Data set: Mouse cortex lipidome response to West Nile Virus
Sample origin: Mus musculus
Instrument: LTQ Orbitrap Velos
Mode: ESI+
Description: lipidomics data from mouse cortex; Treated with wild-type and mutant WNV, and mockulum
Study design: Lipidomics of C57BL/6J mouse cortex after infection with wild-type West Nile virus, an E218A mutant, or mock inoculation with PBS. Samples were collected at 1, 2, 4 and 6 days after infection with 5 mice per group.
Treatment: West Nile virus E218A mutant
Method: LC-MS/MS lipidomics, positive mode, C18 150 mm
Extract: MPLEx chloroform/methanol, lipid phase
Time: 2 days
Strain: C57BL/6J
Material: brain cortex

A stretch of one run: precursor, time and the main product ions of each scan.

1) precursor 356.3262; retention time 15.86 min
(208.138) 86
(267.002) 92
(271.934) 88
(277.264) 108
(282.344) 131
(311.244) 295
(320.239) 999
(321.374) 81
(338.356) 215
(339.243) 270

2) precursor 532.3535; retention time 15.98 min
(319.109) 41
(375.172) 999
(431.234) 740
(487.297) 257
(532.355) 47

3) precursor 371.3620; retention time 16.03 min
(129.106) 287
(147.002) 268
(241.148) 321
(259.158) 999
(280.270) 268
(308.272) 170
(326.344) 136
(328.997) 214
(353.260) 286
(355.110) 502

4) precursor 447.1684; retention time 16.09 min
(176.977) 61
(215.041) 112
(223.110) 130
(258.933) 246
(271.149) 140
(279.100) 280
(289.155) 62
(335.059) 826
(391.070) 999
(429.275) 91

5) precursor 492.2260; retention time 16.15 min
(431.961) 40
(434.260) 79
(439.497) 40
(447.150) 999
(456.410) 50
(457.539) 42
(473.545) 107
(474.344) 188
(475.375) 76
(483.455) 42

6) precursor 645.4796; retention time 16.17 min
(318.236) 441
(350.277) 656
(460.339) 296
(489.397) 999
(525.296) 367
(545.426) 538
(586.447) 367
(587.561) 627
(627.409) 768
(628.492) 911

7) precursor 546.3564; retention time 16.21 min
(184.013) 999
(441.272) 33
(485.212) 266
(528.388) 915
(529.372) 715

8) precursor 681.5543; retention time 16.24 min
(276.244) 271
(277.138) 301
(282.294) 414
(294.197) 999
(352.303) 250
(353.342) 250
(487.481) 210
(605.454) 521
(623.503) 540
(663.463) 293

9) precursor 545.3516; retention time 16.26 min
(184.054) 318
(459.330) 70
(485.225) 999
(487.443) 78
(500.493) 138
(513.377) 145
(526.446) 118
(527.375) 831
(528.405) 140
(545.352) 677

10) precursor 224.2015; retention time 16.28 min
(125.015) 185
(163.031) 20
(165.055) 12
(170.190) 53
(179.062) 178
(189.046) 25
(206.073) 41
(207.057) 320
(224.201) 999

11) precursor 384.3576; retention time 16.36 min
(95.866) 310
(103.075) 999
(128.953) 624
(163.192) 301
(167.935) 337
(178.122) 468
(179.060) 297
(291.059) 328
(293.763) 364
(296.908) 317

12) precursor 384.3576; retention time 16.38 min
(207.264) 171
(268.238) 150
(278.189) 154
(299.024) 185
(324.307) 284
(339.294) 164
(342.293) 161
(357.260) 160
(366.343) 999
(367.312) 506

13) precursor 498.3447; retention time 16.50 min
(104.107) 61
(184.073) 999
(185.077) 381
(186.078) 303

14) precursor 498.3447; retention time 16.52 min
(184.009) 699
(184.983) 351
(186.002) 260
(478.356) 47
(480.327) 999

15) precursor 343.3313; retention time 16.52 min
(142.158) 84
(143.162) 109
(171.157) 100
(173.172) 117
(212.164) 92
(213.168) 397
(214.170) 313
(313.321) 71
(314.324) 114
(315.328) 999

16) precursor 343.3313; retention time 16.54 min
(208.042) 124
(212.219) 431
(213.138) 361
(214.035) 512
(287.220) 180
(314.295) 301
(315.325) 999
(325.355) 190
(326.157) 102
(337.363) 154

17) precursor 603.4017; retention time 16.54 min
(104.107) 34
(146.982) 436
(262.081) 34
(313.273) 191
(459.247) 999
(518.321) 605

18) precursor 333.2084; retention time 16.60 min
(130.169) 48
(170.094) 62
(206.116) 223
(240.178) 96
(250.078) 379
(315.277) 77
(316.162) 999

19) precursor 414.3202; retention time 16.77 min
(229.175) 120
(273.293) 120
(301.862) 102
(316.287) 83
(324.291) 124
(341.247) 221
(342.376) 385
(344.231) 102
(396.328) 459
(397.222) 999

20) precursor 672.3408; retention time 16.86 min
(280.147) 123
(329.339) 107
(459.273) 167
(518.302) 173
(531.412) 248
(612.557) 115
(613.404) 135
(616.236) 164
(654.371) 498
(655.458) 999

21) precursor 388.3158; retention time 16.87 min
(140.824) 208
(145.126) 213
(150.058) 378
(199.010) 266
(267.223) 219
(299.081) 188
(299.100) 219
(338.979) 203
(364.762) 210
(388.315) 999

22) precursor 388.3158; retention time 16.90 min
(109.146) 167
(131.006) 446
(143.967) 114
(188.195) 394
(251.197) 183
(276.173) 668
(352.272) 145
(370.457) 666
(371.283) 999

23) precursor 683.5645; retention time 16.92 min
(198.121) 327
(230.119) 322
(269.110) 400
(280.241) 480
(294.212) 701
(354.288) 385
(580.167) 357
(607.518) 468
(625.502) 999
(665.482) 362

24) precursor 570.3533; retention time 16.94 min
(183.964) 760
(385.265) 340
(524.453) 43
(552.302) 999
(553.409) 636

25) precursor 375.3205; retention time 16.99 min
(178.041) 42
(233.084) 215
(249.111) 33
(263.047) 573
(264.102) 76
(270.243) 57
(319.109) 999
(357.209) 84
(358.196) 42
(375.319) 60

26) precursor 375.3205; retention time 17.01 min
(204.035) 33
(207.222) 45
(233.083) 50
(247.249) 48
(257.106) 41
(262.989) 45
(269.085) 35
(319.102) 999
(320.258) 61
(357.314) 177

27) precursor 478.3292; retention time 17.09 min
(199.042) 27
(337.264) 203
(415.297) 38
(419.210) 574
(420.225) 428
(433.367) 36
(459.461) 29
(460.262) 633
(461.256) 53
(478.334) 999

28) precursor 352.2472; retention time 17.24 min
(164.040) 122
(165.067) 630
(166.215) 132
(193.015) 267
(194.101) 999
(210.135) 344
(306.276) 392
(334.299) 266
(335.345) 101
(350.220) 89

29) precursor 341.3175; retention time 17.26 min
(123.107) 43
(125.084) 50
(203.123) 45
(212.188) 630
(269.322) 83
(285.192) 78
(313.341) 999
(323.333) 146

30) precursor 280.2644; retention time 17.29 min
(128.094) 52
(135.173) 69
(140.116) 49
(149.081) 72
(168.093) 58
(184.142) 55
(202.851) 77
(245.192) 999
(253.085) 70
(263.256) 841
